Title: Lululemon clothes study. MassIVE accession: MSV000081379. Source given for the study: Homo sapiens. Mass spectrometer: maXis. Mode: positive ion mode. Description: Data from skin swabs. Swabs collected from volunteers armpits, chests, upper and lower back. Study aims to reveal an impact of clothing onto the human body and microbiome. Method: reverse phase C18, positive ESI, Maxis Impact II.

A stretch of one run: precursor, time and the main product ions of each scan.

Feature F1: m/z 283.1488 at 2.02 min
```text
283.1499 / 999
167.0368 / 232
231.1656 / 232
247.1348 / 216
135.1156 / 208
239.1390 / 200
209.1207 / 184
219.0977 / 176
249.1111 / 176
137.0811 / 168
223.1072 / 160
275.0730 / 152
281.2475 / 120
265.1042 / 104
```

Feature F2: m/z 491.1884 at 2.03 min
```text
291.0847 / 999
123.0423 / 330
292.0909 / 330
139.0400 / 255
283.1228 / 255
230.0587 / 234
276.1409 / 202
147.0394 / 175
259.0049 / 170
161.0607 / 165
280.1997 / 165
203.0684 / 159
337.1019 / 149
415.2186 / 149
```

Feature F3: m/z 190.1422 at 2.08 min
```text
190.1418 / 999
130.1213 / 439
172.1372 / 300
137.1041 / 260
129.0821 / 252
131.0946 / 252
155.0815 / 219
129.0504 / 187
157.0893 / 179
161.0654 / 146
173.0638 / 146
153.0890 / 89
```

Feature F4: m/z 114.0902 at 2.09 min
```text
114.0910 / 999
97.0633 / 321
```

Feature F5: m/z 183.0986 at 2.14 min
```text
183.1016 / 999
153.0563 / 840
159.9695 / 276
153.0350 / 206
123.0808 / 194
165.0909 / 188
141.0097 / 176
125.0640 / 147
99.0813 / 141
165.0531 / 141
152.0610 / 135
137.0598 / 129
177.9767 / 118
123.0455 / 112
```

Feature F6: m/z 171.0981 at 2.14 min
```text
171.0994 / 999
153.0923 / 361
154.1012 / 335
125.0929 / 217
143.1064 / 217
127.0787 / 158
155.0668 / 158
117.1252 / 131
```

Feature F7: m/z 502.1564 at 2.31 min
```text
502.1611 / 999
245.1352 / 767
212.0974 / 608
283.1492 / 550
373.1288 / 535
392.1928 / 521
204.1055 / 478
343.1398 / 478
129.0665 / 463
246.1683 / 463
289.1100 / 449
404.1578 / 449
188.1283 / 434
283.1878 / 434
```

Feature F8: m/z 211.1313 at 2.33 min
```text
153.0892 / 999
149.0603 / 624
99.0423 / 580
169.1334 / 446
105.0335 / 437
151.1124 / 392
107.0841 / 285
195.1193 / 285
130.1230 / 259
133.0976 / 259
204.0799 / 259
153.0548 / 250
95.0491 / 232
167.0831 / 232
```

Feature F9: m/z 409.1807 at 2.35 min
```text
409.1838 / 999
278.1626 / 347
260.1488 / 183
177.0588 / 176
267.1154 / 160
163.1145 / 152
168.0810 / 129
184.0697 / 129
185.0844 / 129
209.1237 / 125
241.1460 / 125
117.0671 / 121
163.0763 / 113
181.0909 / 113
```

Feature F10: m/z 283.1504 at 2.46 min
```text
283.1508 / 999
249.1451 / 132
265.1429 / 130
244.0477 / 122
238.1048 / 105
267.1167 / 103
159.1025 / 100
209.1173 / 97
247.0935 / 97
161.0653 / 95
185.1136 / 92
267.1648 / 92
210.0918 / 89
111.0440 / 86
```

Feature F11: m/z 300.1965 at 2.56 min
```text
149.0588 / 999
202.1063 / 761
245.1184 / 503
263.1273 / 447
123.1183 / 419
283.1572 / 356
173.0978 / 342
157.0590 / 335
203.0693 / 328
191.1082 / 286
227.1046 / 286
281.1381 / 272
165.0426 / 265
186.0605 / 265
```

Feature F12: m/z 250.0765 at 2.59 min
```text
231.1015 / 999
119.0163 / 872
241.0729 / 723
163.0619 / 701
193.0575 / 701
143.0053 / 680
175.0343 / 680
151.0384 / 659
112.0558 / 638
231.1318 / 638
197.1102 / 595
207.0175 / 595
237.0213 / 595
161.0982 / 574
```

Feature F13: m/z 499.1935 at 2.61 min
```text
271.0940 / 999
137.0613 / 627
267.1527 / 337
271.0587 / 307
262.0996 / 284
145.0846 / 248
167.0711 / 236
299.1433 / 236
268.1314 / 230
315.0984 / 219
238.1844 / 213
167.0337 / 201
127.1097 / 195
132.0539 / 195
```

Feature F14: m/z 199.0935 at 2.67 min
```text
199.0950 / 999
155.0686 / 236
125.0567 / 160
183.1215 / 155
113.0611 / 151
143.0382 / 132
121.0253 / 127
167.0694 / 127
183.1429 / 127
181.0847 / 122
139.0765 / 113
153.0860 / 108
182.1230 / 108
181.1086 / 94
```

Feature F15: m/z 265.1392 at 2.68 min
```text
265.1395 / 999
207.0993 / 445
249.1445 / 262
249.0669 / 122
168.0980 / 116
190.1020 / 105
127.1073 / 99
145.0982 / 99
191.0697 / 99
229.1522 / 99
154.1252 / 95
121.1020 / 92
249.2198 / 92
159.0845 / 88
```

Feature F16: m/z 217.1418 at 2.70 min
```text
217.1434 / 999
173.0775 / 322
107.0862 / 315
215.0654 / 283
97.0670 / 252
101.0589 / 244
139.0761 / 244
183.1380 / 236
207.0631 / 236
145.0987 / 220
159.0772 / 220
187.0639 / 212
147.1041 / 205
97.0945 / 197
```

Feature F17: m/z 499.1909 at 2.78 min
```text
499.1924 / 999
185.0821 / 954
151.0410 / 810
153.0172 / 756
295.0759 / 405
182.1209 / 387
167.0739 / 351
255.1216 / 351
153.0555 / 333
181.0464 / 333
287.2197 / 324
267.1667 / 306
181.0207 / 288
253.1311 / 288
```

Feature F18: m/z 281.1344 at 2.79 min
```text
281.1360 / 999
165.0910 / 309
161.0956 / 251
265.1452 / 214
156.0426 / 209
167.0955 / 173
205.1219 / 173
177.1270 / 162
158.0741 / 157
109.0571 / 152
139.0345 / 152
141.0874 / 152
189.0659 / 141
263.1421 / 141
```

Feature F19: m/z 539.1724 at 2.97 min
```text
181.0506 / 999
267.1602 / 694
343.1011 / 320
295.1515 / 310
197.0807 / 256
219.0997 / 256
293.1367 / 246
294.1400 / 226
375.1424 / 177
343.1547 / 167
167.0754 / 162
325.0914 / 162
487.2640 / 162
105.1050 / 157
```

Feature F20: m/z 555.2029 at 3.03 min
```text
181.0492 / 999
343.1045 / 447
199.0658 / 193
182.0551 / 180
321.1407 / 180
387.1799 / 167
552.2798 / 161
213.1130 / 154
167.0667 / 148
344.0980 / 141
293.1354 / 138
307.1532 / 129
285.1396 / 125
337.1817 / 125
```

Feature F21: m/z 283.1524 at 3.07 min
```text
283.1494 / 999
99.0440 / 402
107.0863 / 328
165.0962 / 248
209.0943 / 196
143.0696 / 190
208.1192 / 185
134.0317 / 169
187.1166 / 169
267.1134 / 169
97.0612 / 164
111.0692 / 164
119.0836 / 164
197.1093 / 159
```

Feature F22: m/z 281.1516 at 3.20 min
```text
167.0909 / 999
263.2076 / 999
151.1171 / 976
205.1283 / 951
159.0878 / 928
166.0731 / 856
265.1427 / 856
223.0835 / 833
263.1398 / 833
107.0557 / 809
248.0625 / 809
128.0437 / 785
137.0951 / 785
193.0801 / 737
```

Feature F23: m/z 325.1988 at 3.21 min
```text
325.1973 / 999
309.2149 / 261
167.1067 / 225
127.0746 / 211
234.1339 / 192
303.0984 / 179
323.1884 / 174
225.0246 / 170
135.1182 / 160
308.1886 / 160
287.1637 / 156
228.0760 / 151
133.1049 / 147
155.0698 / 147
```

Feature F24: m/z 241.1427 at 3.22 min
```text
165.1226 / 999
223.1392 / 955
141.0882 / 844
205.1259 / 777
93.0735 / 755
208.0915 / 755
141.1331 / 710
97.0342 / 644
105.0603 / 644
207.1474 / 621
151.0758 / 577
155.0698 / 577
167.0552 / 577
159.0555 / 555
```

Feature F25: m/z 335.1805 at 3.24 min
```text
335.1851 / 999
245.1516 / 291
317.1760 / 258
200.1030 / 183
205.1232 / 178
137.0815 / 169
129.0896 / 160
139.0730 / 155
227.1147 / 155
302.2013 / 150
149.0997 / 141
192.0940 / 136
202.0996 / 136
301.2024 / 131
```

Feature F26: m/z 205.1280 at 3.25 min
```text
193.0779 / 999
197.0105 / 841
179.1189 / 684
171.0991 / 657
178.1156 / 605
187.0733 / 605
127.0410 / 578
171.1210 / 552
187.0298 / 500
186.1429 / 447
165.1253 / 421
146.9795 / 237
161.8811 / 158
```

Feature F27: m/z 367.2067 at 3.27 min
```text
367.2104 / 999
365.1961 / 220
163.1150 / 180
269.1609 / 130
350.2085 / 125
349.2052 / 117
123.0856 / 109
267.0771 / 98
189.0562 / 95
249.1529 / 95
297.1510 / 93
249.1812 / 90
145.0664 / 87
303.1578 / 87
```

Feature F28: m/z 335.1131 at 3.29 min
```text
230.0725 / 999
207.0568 / 287
285.0641 / 234
267.0558 / 231
125.1024 / 175
179.0011 / 168
197.0080 / 158
225.0692 / 155
232.0743 / 155
105.0340 / 152
299.1863 / 148
215.0250 / 132
231.0781 / 125
249.0533 / 125
```

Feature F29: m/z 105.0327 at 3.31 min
```text
105.0327 / 999
95.0492 / 111
```

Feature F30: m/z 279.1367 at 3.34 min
```text
279.1381 / 999
238.0955 / 368
267.0892 / 347
145.0372 / 319
237.0925 / 298
263.1678 / 291
109.1075 / 257
105.0785 / 250
168.0500 / 243
99.0533 / 215
159.9935 / 215
231.0779 / 215
249.0987 / 215
177.0614 / 208
```

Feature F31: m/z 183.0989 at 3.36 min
```text
183.0986 / 999
137.1347 / 351
123.0588 / 251
95.0832 / 212
147.1167 / 212
99.0790 / 205
109.0263 / 199
137.0857 / 192
154.0592 / 185
156.1450 / 185
141.9492 / 179
181.0854 / 179
164.1155 / 172
99.0373 / 165
```

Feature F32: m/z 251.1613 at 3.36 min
```text
251.1633 / 999
155.0619 / 97
125.0551 / 89
155.1030 / 89
233.0527 / 86
153.0897 / 83
157.1026 / 83
217.1594 / 83
117.0881 / 81
205.0313 / 70
109.0637 / 67
201.1178 / 67
130.0435 / 64
185.0869 / 64
```

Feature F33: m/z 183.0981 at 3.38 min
```text
183.0976 / 999
166.0854 / 248
123.0813 / 208
179.1165 / 202
125.0979 / 179
141.9545 / 173
119.0966 / 167
155.1075 / 162
137.1063 / 150
137.1263 / 139
138.1343 / 139
149.0599 / 127
165.1262 / 127
97.1043 / 121
```

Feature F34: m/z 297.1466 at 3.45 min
```text
279.1391 / 999
211.0776 / 877
295.1544 / 644
225.0903 / 451
280.1409 / 393
199.0758 / 367
93.0576 / 322
238.0910 / 309
279.1906 / 303
107.0522 / 290
109.0645 / 271
198.1403 / 226
113.0572 / 219
170.0743 / 219
```

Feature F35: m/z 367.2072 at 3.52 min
```text
367.2097 / 999
365.1920 / 608
349.2008 / 398
161.0961 / 376
365.1505 / 368
211.1380 / 323
347.1394 / 300
329.0842 / 293
179.1104 / 270
209.0804 / 270
121.1041 / 255
283.1343 / 248
336.1922 / 248
135.0832 / 240
```

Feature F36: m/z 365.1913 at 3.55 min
```text
365.1899 / 999
363.1777 / 454
97.0654 / 400
165.0931 / 390
175.1400 / 390
212.1207 / 381
111.0820 / 345
135.0438 / 300
329.1683 / 300
199.1007 / 281
250.1400 / 281
213.0383 / 272
247.1317 / 272
285.1182 / 272
```

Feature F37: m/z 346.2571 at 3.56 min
```text
346.2621 / 999
174.1255 / 392
173.1169 / 372
113.0914 / 198
196.1400 / 198
310.1733 / 194
311.2238 / 190
155.1055 / 178
227.1260 / 174
283.1041 / 166
163.0823 / 154
126.0996 / 150
265.1432 / 150
195.1119 / 146
```

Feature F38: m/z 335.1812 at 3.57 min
```text
335.1812 / 999
317.1547 / 443
258.1594 / 345
171.1152 / 338
291.1556 / 324
250.1211 / 289
208.1255 / 281
271.0943 / 267
95.0549 / 225
230.1191 / 218
293.2253 / 218
319.2171 / 218
249.1394 / 211
115.0738 / 204
```

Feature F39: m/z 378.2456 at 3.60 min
```text
343.2111 / 999
187.1871 / 479
361.2531 / 438
167.1114 / 408
341.1653 / 398
175.1031 / 377
249.1402 / 377
320.2033 / 377
147.1166 / 367
192.1513 / 367
141.0925 / 357
151.1072 / 357
163.0431 / 357
261.1469 / 357
```

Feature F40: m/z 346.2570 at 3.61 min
```text
346.2578 / 999
171.1055 / 586
311.2205 / 370
121.1050 / 353
292.1973 / 353
312.2288 / 353
136.0828 / 310
189.1269 / 301
153.0895 / 293
211.1233 / 293
292.1559 / 293
293.2095 / 293
145.0948 / 284
257.1496 / 276
```

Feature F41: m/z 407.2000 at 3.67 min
```text
407.2012 / 999
251.1249 / 467
405.2172 / 424
389.2310 / 290
203.1073 / 285
167.0696 / 263
249.1067 / 220
93.0690 / 199
291.1578 / 199
389.1941 / 199
191.1443 / 193
221.1355 / 193
371.2487 / 193
153.0887 / 183
```

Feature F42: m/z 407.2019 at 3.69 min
```text
407.2015 / 999
293.1371 / 333
251.1259 / 312
149.0916 / 173
106.0748 / 128
173.1345 / 128
137.0971 / 125
267.1146 / 125
153.0905 / 121
216.0423 / 121
391.2128 / 121
84.0518 / 118
190.1136 / 118
358.1217 / 118
```

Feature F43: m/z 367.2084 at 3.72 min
```text
367.2097 / 999
195.1001 / 645
166.0988 / 417
365.1527 / 417
349.1937 / 386
365.1945 / 367
347.1507 / 360
155.0769 / 272
245.0886 / 272
351.2277 / 272
291.1728 / 259
236.1704 / 253
213.1098 / 247
331.2392 / 234
```

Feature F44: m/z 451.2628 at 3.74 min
```text
451.2614 / 999
449.2490 / 275
449.2247 / 271
431.2300 / 210
235.1126 / 200
171.1060 / 193
449.3007 / 185
435.2426 / 182
307.1850 / 178
233.1480 / 153
257.0760 / 150
99.0453 / 146
435.2747 / 143
199.1514 / 139
```

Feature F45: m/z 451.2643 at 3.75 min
```text
451.2650 / 999
449.2466 / 608
245.1442 / 536
261.1280 / 318
391.2031 / 318
109.0997 / 312
413.2153 / 285
227.1303 / 246
299.1576 / 246
99.0480 / 223
300.1573 / 223
435.2703 / 223
209.0829 / 206
302.1168 / 206
```

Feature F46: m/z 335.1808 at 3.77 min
```text
335.1850 / 999
159.1179 / 243
175.1822 / 223
153.0942 / 177
319.1510 / 172
85.0628 / 167
168.0782 / 162
197.1133 / 157
167.0702 / 152
301.2386 / 152
99.0393 / 142
195.0859 / 142
150.0905 / 137
173.0903 / 132
```

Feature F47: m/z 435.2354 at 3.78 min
```text
417.2436 / 999
433.2597 / 526
224.0809 / 483
133.0884 / 440
207.1096 / 419
99.0809 / 408
251.1331 / 397
433.1829 / 397
97.0281 / 387
253.1696 / 387
374.2261 / 387
380.2446 / 376
411.2027 / 376
109.0762 / 365
```

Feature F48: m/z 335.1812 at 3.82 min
```text
335.1841 / 999
137.0600 / 188
133.0286 / 156
299.2008 / 140
255.1220 / 136
152.1150 / 124
160.0738 / 124
291.0772 / 124
316.1960 / 120
317.2135 / 120
173.1374 / 112
159.1171 / 108
167.0676 / 108
247.1378 / 108
```

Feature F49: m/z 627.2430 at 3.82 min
```text
209.0805 / 999
181.0482 / 204
325.1055 / 200
417.1574 / 191
418.1655 / 182
134.0435 / 178
149.0659 / 178
527.8046 / 178
235.0512 / 169
472.2066 / 161
109.0636 / 152
191.0702 / 152
177.0559 / 148
252.1660 / 148
```

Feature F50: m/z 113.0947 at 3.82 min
```text
113.0945 / 999
95.0884 / 901
97.0633 / 442
77.8778 / 98
```

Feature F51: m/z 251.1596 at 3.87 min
```text
251.1610 / 999
169.1256 / 116
170.0618 / 93
175.1085 / 86
233.1635 / 86
147.1264 / 79
195.1054 / 79
242.0829 / 79
81.0699 / 74
93.0675 / 71
145.1019 / 69
189.1295 / 69
159.1129 / 66
163.1119 / 64
```

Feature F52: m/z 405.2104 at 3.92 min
```text
387.2019 / 999
227.1296 / 810
245.1364 / 663
385.2242 / 655
199.0923 / 439
373.2215 / 413
217.1156 / 405
388.2214 / 396
282.1165 / 379
161.0809 / 370
199.0698 / 370
369.2211 / 370
386.2172 / 370
165.1095 / 362
```

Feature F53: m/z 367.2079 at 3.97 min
```text
367.2115 / 999
365.2294 / 220
254.0860 / 203
182.1184 / 198
189.1402 / 186
251.1234 / 186
365.1921 / 186
350.2031 / 181
351.1848 / 181
183.1088 / 175
205.1252 / 175
315.1875 / 175
143.1079 / 169
178.1254 / 164
```

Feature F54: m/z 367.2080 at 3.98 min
```text
367.2079 / 999
349.1988 / 299
365.1958 / 278
137.0901 / 253
365.2304 / 224
329.2050 / 203
351.2121 / 174
151.1094 / 166
277.2036 / 153
197.0794 / 149
113.0932 / 145
267.1635 / 145
229.0715 / 137
322.2444 / 137
```

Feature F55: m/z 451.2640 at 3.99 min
```text
451.2649 / 999
449.2475 / 333
393.2306 / 147
432.2644 / 139
175.0685 / 124
336.1857 / 124
335.1796 / 114
434.2629 / 106
280.1558 / 101
111.0440 / 98
433.2571 / 95
141.0899 / 93
185.1299 / 93
396.2728 / 93
```

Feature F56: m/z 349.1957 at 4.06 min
```text
349.1998 / 999
177.0853 / 58
213.0412 / 55
183.0983 / 53
332.1404 / 53
85.0978 / 50
236.1244 / 50
231.0611 / 49
167.0986 / 47
221.1217 / 47
273.2365 / 47
311.2195 / 47
153.0857 / 46
306.0764 / 46
```

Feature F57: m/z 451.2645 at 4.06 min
```text
451.2666 / 999
335.1788 / 349
449.2535 / 333
209.0783 / 205
215.1246 / 200
431.2624 / 184
393.2253 / 170
435.2871 / 160
261.1125 / 141
265.1012 / 139
228.1335 / 136
227.1273 / 130
247.1005 / 117
143.0843 / 109
```

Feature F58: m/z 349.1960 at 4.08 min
```text
349.1984 / 999
195.1005 / 189
251.1298 / 149
183.1007 / 137
97.0613 / 133
173.1356 / 133
313.1848 / 133
334.2140 / 129
105.0702 / 125
125.0617 / 125
127.1190 / 125
295.2302 / 125
107.0473 / 121
165.1261 / 121
```

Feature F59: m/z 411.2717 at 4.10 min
```text
409.2572 / 999
183.1031 / 589
151.1118 / 580
225.1489 / 461
209.1490 / 384
105.0700 / 324
125.0815 / 324
375.2544 / 316
393.2249 / 316
237.1469 / 307
263.1325 / 307
197.0877 / 299
99.0422 / 282
288.1755 / 282
```

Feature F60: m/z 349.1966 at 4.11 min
```text
349.1955 / 999
161.1487 / 199
338.6862 / 194
258.0991 / 185
328.1410 / 180
105.0333 / 175
163.0760 / 170
333.1662 / 166
97.0710 / 161
131.0786 / 156
276.0972 / 156
223.1245 / 151
270.0715 / 151
93.0691 / 142
```

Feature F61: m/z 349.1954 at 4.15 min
```text
349.1988 / 999
173.1193 / 417
347.1838 / 404
175.0975 / 274
244.0696 / 274
277.2203 / 240
291.2026 / 240
331.2728 / 240
119.0902 / 233
133.0928 / 226
177.1299 / 219
296.2403 / 219
125.0971 / 212
151.0972 / 212
```

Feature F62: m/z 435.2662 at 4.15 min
```text
435.2710 / 999
433.2443 / 210
401.2151 / 154
417.2442 / 110
192.0682 / 105
215.9545 / 92
261.1534 / 92
406.1856 / 90
306.1559 / 87
105.0721 / 85
333.1421 / 85
151.1094 / 82
221.0815 / 82
239.1201 / 82
```

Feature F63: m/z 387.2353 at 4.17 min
```text
387.2347 / 999
171.1006 / 539
231.1199 / 495
372.2136 / 365
97.1006 / 348
307.1744 / 348
189.1155 / 339
125.0954 / 330
177.1088 / 330
215.0717 / 321
99.0471 / 304
161.1287 / 295
313.1029 / 295
367.2050 / 295
```

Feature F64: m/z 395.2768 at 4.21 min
```text
163.0378 / 999
185.1315 / 916
377.2645 / 916
211.1340 / 888
127.0748 / 750
393.2214 / 597
343.2647 / 583
97.0632 / 555
245.1174 / 541
298.1560 / 541
393.2618 / 527
123.0429 / 514
99.0429 / 486
163.1090 / 486
```

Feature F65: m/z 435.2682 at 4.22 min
```text
435.2704 / 999
155.0691 / 133
417.2567 / 117
256.0929 / 115
419.2654 / 112
119.0837 / 93
166.1138 / 93
381.1999 / 93
416.2277 / 93
293.1668 / 91
196.1831 / 88
213.1164 / 88
335.2464 / 88
377.2365 / 88
```

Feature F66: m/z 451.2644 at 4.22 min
```text
451.2673 / 999
449.2501 / 725
269.1561 / 164
431.2388 / 160
235.0950 / 147
449.7218 / 147
399.3036 / 143
179.1180 / 139
418.2588 / 139
226.1632 / 135
137.0552 / 131
229.0807 / 131
267.1733 / 131
279.1535 / 131
```

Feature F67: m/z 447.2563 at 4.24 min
```text
429.2490 / 999
123.0411 / 710
445.2929 / 710
245.1415 / 626
125.0984 / 614
99.0334 / 541
290.1371 / 541
283.1514 / 530
411.2350 / 505
275.1061 / 470
135.0799 / 457
246.1465 / 445
275.1325 / 421
354.2363 / 409
```

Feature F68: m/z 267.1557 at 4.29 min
```text
267.1555 / 999
113.0894 / 272
177.1093 / 257
221.0923 / 257
165.0713 / 242
251.1682 / 242
123.1186 / 235
141.0525 / 235
191.1123 / 227
249.1489 / 227
108.0761 / 197
183.0958 / 197
215.0840 / 189
226.1041 / 189
```

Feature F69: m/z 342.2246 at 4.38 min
```text
161.0934 / 999
163.0761 / 999
307.1885 / 981
248.0842 / 785
325.2007 / 785
185.1247 / 714
227.1409 / 642
105.0314 / 624
139.0771 / 624
153.0793 / 589
191.1945 / 589
284.0899 / 571
157.0946 / 553
183.1385 / 553
```

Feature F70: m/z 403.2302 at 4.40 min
```text
227.1297 / 999
385.2264 / 790
228.1378 / 563
231.1198 / 518
229.1416 / 472
171.1016 / 445
245.1343 / 436
211.1015 / 409
386.2233 / 372
108.0901 / 318
214.1202 / 318
255.1627 / 309
99.0806 / 300
209.1545 / 300
```

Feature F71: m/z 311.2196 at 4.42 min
```text
311.2152 / 999
293.2148 / 738
153.0863 / 549
155.1090 / 369
166.1263 / 369
97.0984 / 351
99.0489 / 351
193.1190 / 333
175.1499 / 306
194.1212 / 297
309.1593 / 297
85.0625 / 288
165.1226 / 288
173.1148 / 288
```

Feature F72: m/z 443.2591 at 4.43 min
```text
441.2419 / 999
111.0795 / 457
427.2357 / 421
227.1208 / 371
339.1660 / 328
239.0950 / 307
257.1469 / 293
111.1236 / 285
119.0835 / 271
221.0852 / 264
240.1272 / 257
367.1544 / 257
81.0660 / 250
131.0853 / 250
```

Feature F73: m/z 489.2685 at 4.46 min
```text
471.2570 / 999
227.1269 / 871
283.1515 / 724
473.2328 / 614
189.1152 / 559
163.1151 / 541
473.2636 / 449
315.2152 / 440
279.2064 / 376
379.2617 / 376
489.2751 / 376
261.1198 / 367
262.1288 / 367
165.0527 / 358
```

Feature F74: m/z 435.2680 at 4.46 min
```text
435.2698 / 999
433.2662 / 549
415.2274 / 298
227.1270 / 258
161.1007 / 251
289.2346 / 245
176.1504 / 238
192.0625 / 232
123.0695 / 225
230.1517 / 225
158.0867 / 218
369.1800 / 212
391.2380 / 212
397.1730 / 212
```

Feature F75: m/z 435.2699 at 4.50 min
```text
435.2719 / 999
433.2542 / 176
418.2660 / 106
433.2199 / 96
181.0587 / 94
125.0948 / 91
291.1593 / 87
273.1509 / 84
121.0698 / 82
241.1544 / 77
119.0383 / 75
420.2864 / 75
311.1563 / 73
154.1285 / 70
```

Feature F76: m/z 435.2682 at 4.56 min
```text
435.2696 / 999
433.2540 / 361
415.2462 / 117
227.1246 / 113
399.2431 / 76
245.1364 / 73
376.2042 / 71
271.1690 / 64
401.2625 / 63
211.0997 / 61
417.2602 / 61
125.0014 / 59
240.1341 / 59
293.1428 / 59
```

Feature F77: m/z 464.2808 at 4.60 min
```text
290.2105 / 999
429.2449 / 870
207.1149 / 725
127.1121 / 709
303.1594 / 628
173.1371 / 596
169.0785 / 548
203.1304 / 548
245.0598 / 548
277.1588 / 548
283.2040 / 548
147.1260 / 532
227.1435 / 516
93.0653 / 500
```

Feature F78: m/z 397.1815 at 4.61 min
```text
397.1830 / 999
377.2642 / 101
211.1315 / 95
295.2196 / 77
209.1166 / 56
226.1391 / 49
365.2381 / 44
378.2585 / 43
143.1062 / 41
125.0984 / 40
363.1998 / 40
395.2732 / 37
123.1160 / 36
342.1438 / 35
```

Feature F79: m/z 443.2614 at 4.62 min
```text
441.2086 / 999
425.2563 / 272
93.0673 / 240
219.1355 / 231
347.1794 / 223
353.2129 / 158
341.8050 / 154
101.0590 / 150
312.1257 / 150
129.0549 / 146
245.1296 / 146
121.1002 / 142
371.2033 / 142
105.0700 / 138
```

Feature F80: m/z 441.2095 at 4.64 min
```text
441.2096 / 999
439.2303 / 675
439.1768 / 155
163.1123 / 149
95.0547 / 135
344.2024 / 125
425.1783 / 125
439.1378 / 125
123.0762 / 118
179.1526 / 118
278.2092 / 118
187.1078 / 115
288.1486 / 115
338.1734 / 115
```

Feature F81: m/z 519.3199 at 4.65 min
```text
519.3202 / 999
125.0949 / 428
501.3047 / 400
373.2193 / 329
189.1276 / 297
517.2859 / 288
503.3356 / 261
473.3015 / 234
157.0854 / 216
360.2072 / 185
133.1065 / 180
171.1163 / 180
245.1084 / 175
227.1225 / 158
```

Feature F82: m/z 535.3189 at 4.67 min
```text
535.3268 / 999
533.3043 / 487
515.2825 / 208
433.2534 / 199
173.0825 / 189
419.2370 / 183
517.3843 / 173
319.1530 / 154
123.0875 / 141
375.2169 / 141
532.3672 / 141
303.2142 / 135
516.2903 / 125
499.2873 / 122
```

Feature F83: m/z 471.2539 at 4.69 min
```text
245.1373 / 999
227.1286 / 566
453.2526 / 424
417.2627 / 234
454.2640 / 225
245.1695 / 212
261.1050 / 199
392.6703 / 177
187.1163 / 172
356.1241 / 172
451.2788 / 172
143.1009 / 168
257.1876 / 168
351.1769 / 159
```

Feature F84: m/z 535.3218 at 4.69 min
```text
535.3235 / 999
533.3029 / 320
419.2411 / 316
518.3274 / 292
497.2884 / 265
184.0733 / 253
177.0517 / 225
413.2204 / 205
265.1437 / 178
295.1313 / 162
516.2706 / 154
157.1296 / 150
361.1741 / 150
335.1860 / 146
```

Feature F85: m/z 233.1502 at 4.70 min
```text
233.1503 / 999
215.1622 / 162
163.0429 / 152
159.1227 / 147
183.0009 / 137
215.0600 / 107
218.1109 / 81
```

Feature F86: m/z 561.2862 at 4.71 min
```text
227.1265 / 999
559.3232 / 715
387.1977 / 611
543.2852 / 548
525.2665 / 465
213.1142 / 430
149.0941 / 423
421.2523 / 389
544.3211 / 361
373.1916 / 312
410.2092 / 312
249.1390 / 298
383.2066 / 284
177.0186 / 278
```

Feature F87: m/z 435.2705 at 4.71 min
```text
435.2697 / 999
433.2510 / 467
399.2392 / 295
417.2564 / 145
265.1395 / 120
189.1035 / 114
205.1650 / 111
190.1164 / 101
207.1036 / 101
227.1223 / 101
290.1773 / 101
173.1267 / 98
277.1176 / 98
433.3002 / 95
```

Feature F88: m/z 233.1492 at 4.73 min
```text
233.1517 / 999
109.0989 / 201
165.0989 / 176
162.1185 / 161
226.0464 / 156
207.1580 / 125
189.1619 / 110
156.9396 / 105
173.0926 / 105
206.1502 / 100
173.1372 / 95
```

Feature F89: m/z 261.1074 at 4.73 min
```text
261.1085 / 999
249.0666 / 273
151.1119 / 251
247.1031 / 208
184.0750 / 201
143.0744 / 180
227.1586 / 172
95.0858 / 165
201.0920 / 165
244.1785 / 158
111.9715 / 129
```

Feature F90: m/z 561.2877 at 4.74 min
```text
543.2775 / 999
415.2335 / 849
559.3271 / 773
397.2235 / 688
189.1110 / 676
383.2127 / 655
245.1383 / 623
227.1288 / 602
373.1818 / 602
543.3260 / 548
559.2443 / 483
232.0865 / 472
423.2464 / 462
559.2789 / 451
```

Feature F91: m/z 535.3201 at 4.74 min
```text
535.3189 / 999
533.3032 / 505
518.3217 / 366
517.3189 / 289
419.2340 / 231
519.3168 / 231
533.3426 / 220
305.1775 / 204
477.2771 / 185
249.1477 / 177
185.0884 / 158
163.1115 / 154
368.2243 / 150
261.1092 / 147
```
